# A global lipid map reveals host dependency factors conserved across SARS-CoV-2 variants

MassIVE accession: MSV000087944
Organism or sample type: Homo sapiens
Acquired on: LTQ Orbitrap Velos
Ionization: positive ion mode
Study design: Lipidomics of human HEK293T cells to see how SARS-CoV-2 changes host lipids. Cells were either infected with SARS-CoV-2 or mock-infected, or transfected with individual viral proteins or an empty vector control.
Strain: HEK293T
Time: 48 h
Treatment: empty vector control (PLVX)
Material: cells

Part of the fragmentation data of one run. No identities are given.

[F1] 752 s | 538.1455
Ion m/z	rel. int. [%]
104.1066	13
110.1031	12
125.1000	10
128.8642	11
158.1714	11
167.9798	100
227.1366	11
267.7323	17
270.3257	11
301.0608	23
319.1095	12
356.3624	14
430.4331	13
449.7094	13
477.2744	36
495.2827	43

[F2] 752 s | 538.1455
Ion m/z	rel. int. [%]
168.0031	28
181.1326	5
212.1203	3
257.0540	5
260.2261	5
281.0940	7
281.9767	11
283.1269	8
323.3604	3
335.0709	6
341.1982	4
357.3488	4
361.7426	4
395.2142	3
417.7694	4
419.7946	4
423.0195	5
430.3181	3
455.9189	3
467.2814	3
477.3770	100
478.3431	12
479.9879	29
495.4620	14
505.1642	38
519.3874	16
520.5450	21
521.2126	83

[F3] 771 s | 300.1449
Ion m/z	rel. int. [%]
71.0936	23
93.1087	9
137.0496	3
144.1808	5
178.0831	15
200.0844	7
224.1840	2
238.8466	19
241.9982	12
254.8222	14
258.2805	9
264.3131	10
272.1505	42
283.3315	100
284.3167	2

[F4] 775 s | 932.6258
Ion m/z	rel. int. [%]
227.1735	34
247.2768	9
279.2023	23
359.2856	28
527.5992	9
571.6193	24
592.1286	30
603.9529	27
637.3406	52
645.4356	45
672.5869	17
787.6599	28
816.6951	40
845.4371	30
847.6756	100
872.6597	36
874.5758	14
876.5737	51
913.9177	65
914.5921	9

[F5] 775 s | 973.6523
Ion m/z	rel. int. [%]
198.9220	6
269.1178	4
463.2416	65
509.2147	8
555.3684	100
617.1763	59
635.1479	31
645.4055	16
695.4588	11
707.3599	7
732.9202	3
757.6320	3
769.8478	14
853.3477	4
856.1396	7
857.5668	7
888.4142	8
891.5203	5
898.1472	6
899.9296	7
904.8555	6
913.0573	17
913.7352	5
915.5179	3
917.7692	2
941.9811	9
955.5507	51

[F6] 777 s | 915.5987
Ion m/z	rel. int. [%]
263.1395	23
309.3441	26
447.2604	26
493.5348	18
510.3214	32
619.5179	40
623.5436	12
651.6780	100
653.6837	31
659.5869	26
668.2083	17
691.6796	13
747.7014	42
769.5688	40
774.0917	21
795.6615	26
830.1349	23
830.9608	68
833.5309	43
841.1954	24
847.5178	56
852.1772	11
857.9846	66
869.8142	27
871.1730	27
872.0982	20
885.1421	81
900.4343	37

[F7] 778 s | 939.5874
Ion m/z	rel. int. [%]
260.2964	6
631.5478	8
637.4584	14
638.4329	45
639.5690	38
659.4511	18
660.5082	49
661.4539	100
662.5911	12
663.6100	8
881.5515	4

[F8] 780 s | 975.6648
Ion m/z	rel. int. [%]
465.3726	5
485.5631	14
517.6926	36
542.2642	4
555.4822	5
556.4590	43
572.4174	18
601.3613	29
619.7055	23
635.4276	9
641.8494	26
703.8668	8
840.4698	24
842.6156	12
871.9620	32
887.8652	3
890.6354	11
893.3845	100
907.3982	3
913.6719	10
917.6870	7
931.2230	27
935.4039	14
945.5412	6
957.5726	44

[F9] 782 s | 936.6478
Ion m/z	rel. int. [%]
259.2431	4
528.4610	5
529.4388	11
630.6313	4
637.0276	8
637.6292	26
638.6714	13
641.6966	5
657.5341	7
658.5358	17
659.5626	32
660.5802	11
661.5720	5
694.3271	22
695.4700	7
718.4669	5
732.5500	13
749.4158	11
750.4419	26
751.5673	26
789.7089	7
791.7836	5
845.7375	8
863.6849	8
878.4454	5
894.7265	5
901.7892	19
936.6397	100

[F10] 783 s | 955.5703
Ion m/z	rel. int. [%]
346.3079	9
399.1555	11
463.1776	25
464.0487	11
481.2093	15
580.0854	8
647.3705	40
655.3134	18
659.4507	12
663.2806	51
676.4780	10
677.4338	69
695.2675	67
712.6153	10
720.6659	12
737.4628	10
779.4940	14
841.5103	21
874.1906	10
881.6318	9
895.3140	28
897.2553	16
898.4244	48
899.5830	100
910.4681	17
925.5849	29
927.8871	39
937.4866	30

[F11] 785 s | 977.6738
Ion m/z	rel. int. [%]
324.1279	13
339.2455	13
463.6835	35
480.3252	13
590.2495	24
625.8192	19
639.1841	14
650.4899	19
685.4932	78
699.5038	15
705.4310	28
713.5206	15
717.4457	100
733.7144	38
756.5800	38
759.2579	23
831.5363	16
845.7595	13
880.3398	18
895.1836	13
896.3796	16
903.2185	51
917.5900	30
918.8257	16
919.5776	53
920.6021	74
939.7016	73
947.6021	23

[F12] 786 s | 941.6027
Ion m/z	rel. int. [%]
631.4991	5
632.4915	12
633.4380	4
640.5914	4
661.5113	39
662.4823	100
663.4776	35

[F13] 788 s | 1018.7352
Ion m/z	rel. int. [%]
264.3182	8
333.2474	18
359.0218	12
639.4269	25
640.8525	20
677.5190	8
692.4260	12
693.2605	18
708.5500	8
721.6084	13
735.9515	10
758.6138	19
869.1535	25
871.6564	19
925.6490	11
927.6102	6
933.4153	11
936.7346	7
955.5818	100
956.7087	23
958.5488	90
960.2877	10
961.7636	13
963.6061	7
974.3754	10
990.1968	12
1000.5824	7
1001.7419	15

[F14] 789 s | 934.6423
Ion m/z	rel. int. [%]
527.3783	16
581.3292	3
583.5109	3
637.3505	13
639.5757	4
675.3571	14
691.5621	4
692.2830	4
693.3201	51
730.8185	4
731.4238	39
747.4232	5
748.6517	65
749.4583	100
750.4486	5
787.5587	22
803.8738	2
804.7916	9
805.5464	12
843.5461	13
860.1645	8
861.4310	9
899.7335	23

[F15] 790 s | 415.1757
Ion m/z	rel. int. [%]
107.0031	74
119.1023	15
121.0294	3
149.0369	15
159.0564	81
161.1108	7
167.1064	3
171.0850	9
173.1193	6
179.2000	5
183.0784	3
185.1292	5
187.0102	7
189.1016	10
201.1574	35
207.1461	3
213.0507	18
219.0701	63
231.1002	54
249.1147	81
265.1345	4
267.2221	11
295.2760	4
297.2129	6
309.1304	100
326.9455	3
397.3082	13
398.4718	9

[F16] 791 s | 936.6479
Ion m/z	rel. int. [%]
472.2783	9
527.4085	11
528.4620	12
529.2751	15
581.4519	11
582.4038	9
637.4398	10
639.2946	9
659.4722	41
661.4486	10
677.3925	12
693.2133	35
694.3219	61
695.4712	48
731.5311	11
732.3585	11
733.5278	73
748.2034	11
749.6713	55
750.6031	100
751.4101	78
789.5047	26
806.1567	18
806.8571	22
845.7081	19
862.9462	14
863.5657	10
901.7361	45

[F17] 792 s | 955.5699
Ion m/z	rel. int. [%]
589.3282	2
663.4136	5
677.4985	21
683.3538	2
695.4392	11
737.4390	2
841.6224	4
843.6346	11
873.5683	2
881.5901	2
898.5568	11
899.5737	100
900.2432	3
924.4983	2
925.7533	6
933.2325	4
937.7578	5

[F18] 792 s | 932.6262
Ion m/z	rel. int. [%]
409.2778	24
413.2661	58
435.4737	15
463.9202	21
468.8646	18
561.1804	10
579.3132	17
584.0975	19
594.5290	61
599.3703	9
631.7057	13
639.5375	17
669.5840	28
672.4830	24
694.4347	13
729.4258	31
804.6052	28
814.4299	17
820.6610	9
829.9367	9
849.5661	35
864.7590	13
874.1650	74
889.1609	68
897.7092	60
901.7325	29
913.0911	4
914.7855	100

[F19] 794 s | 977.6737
Ion m/z	rel. int. [%]
592.1438	14
621.5844	14
685.4057	40
692.5508	24
694.4379	33
695.2083	6
701.2538	5
717.5247	58
744.2991	13
747.7331	5
771.5100	16
774.6689	6
815.9228	27
825.9205	10
850.8168	29
857.6398	11
892.8726	30
895.4187	42
904.0081	25
913.3501	15
917.4586	100
919.5208	9
933.6620	12
939.5280	27
941.7408	73
952.6107	45
958.9481	32
959.8113	9

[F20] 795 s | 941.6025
Ion m/z	rel. int. [%]
631.6047	4
632.5877	9
633.5866	7
661.5709	27
662.5303	100
663.5176	59

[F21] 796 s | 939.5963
Ion m/z	rel. int. [%]
631.3655	12
639.5352	6
660.5093	9
661.4299	100
662.5155	7

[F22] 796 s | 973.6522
Ion m/z	rel. int. [%]
279.0132	4
335.0255	17
555.4874	13
595.5190	13
617.2943	66
633.1720	18
635.3328	8
646.0114	26
681.3376	7
709.5911	18
714.2952	18
744.7781	20
843.8263	17
854.4835	21
888.1842	30
889.2029	8
892.2021	10
904.8072	23
905.5786	10
907.8774	13
914.0016	18
915.4276	94
916.8065	34
917.6044	11
929.2437	30
931.0057	55
943.1226	38
956.0447	100

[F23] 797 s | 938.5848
Ion m/z	rel. int. [%]
259.2603	5
630.4736	13
631.5809	6
632.5195	6
637.5593	16
638.3693	18
659.3608	44
660.4277	100
661.4695	36
662.4316	51
720.5120	8
895.9845	5
896.7427	16
923.6830	8

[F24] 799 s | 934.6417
Ion m/z	rel. int. [%]
527.4244	24
556.3938	4
594.2440	4
637.0553	31
642.5350	15
675.3492	11
692.5156	5
693.3410	26
731.3842	41
747.9525	26
749.2601	100
787.5939	5
802.3806	7
807.7609	36
842.9387	5
843.6716	4
844.7171	7
852.3938	56
870.1085	7
874.2943	13
875.6534	4
876.4172	7
896.6801	8
898.8983	20
899.6920	18
916.4221	30
917.4693	6
934.6386	6

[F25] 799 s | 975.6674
Ion m/z	rel. int. [%]
426.7825	12
451.2637	9
553.4319	30
557.3945	26
718.5779	25
722.9833	16
784.5066	20
867.0945	63
890.5653	18
893.4587	65
906.9213	5
915.6186	3
916.3290	100
917.6335	67
918.5352	15
919.8619	17
929.6113	8
931.2970	83
933.6840	22
947.2639	8
949.1008	31
957.5078	57
958.9765	27

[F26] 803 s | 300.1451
Ion m/z	rel. int. [%]
95.0478	3
123.0790	5
144.9177	7
187.1995	15
197.0678	14
200.1350	3
227.1761	17
240.1498	8
241.0155	17
242.1709	7
256.2997	7
258.2814	18
258.9748	6
264.3241	11
281.2418	40
282.1877	97
283.2685	100
291.1987	7

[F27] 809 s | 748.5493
Ion m/z	rel. int. [%]
177.1666	2
184.0244	77
476.3341	20
493.5032	4
494.3160	42
495.0380	3
504.3765	48
521.2751	4
522.4000	100
628.1926	4
634.3301	2
730.1070	3
730.7622	19

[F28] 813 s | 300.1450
Ion m/z	rel. int. [%]
141.1219	5
158.1141	4
188.1045	6
228.1341	3
240.0197	4
240.9549	10
243.2255	6
246.2835	10
256.2920	16
264.1743	3
265.2744	11
268.1880	55
272.2812	12
273.2697	5
281.2539	8
282.2742	92
283.2837	100

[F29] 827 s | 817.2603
Ion m/z	rel. int. [%]
309.1664	2
385.4309	3
433.3102	16
460.2703	6
469.2680	2
474.4504	2
487.2098	9
505.2247	100
515.3900	3
536.4609	2
631.6130	2
672.6535	3
734.9131	4
735.5823	3
756.2131	2
757.6486	5
772.9537	2
798.8632	16
799.6860	32
800.6289	9

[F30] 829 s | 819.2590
Ion m/z	rel. int. [%]
184.1727	12
221.2036	10
267.2539	5
434.4065	24
457.3488	11
459.4481	10
463.4653	6
464.4403	10
480.4344	10
481.5019	13
487.4871	5
505.4225	67
506.3112	88
507.2279	7
517.2646	6
551.3507	21
616.6459	8
633.6255	7
707.8442	5
708.5643	7
737.2739	11
751.4092	9
758.8287	12
760.1646	12
784.8762	25
785.7774	27
800.6191	100
801.7218	42
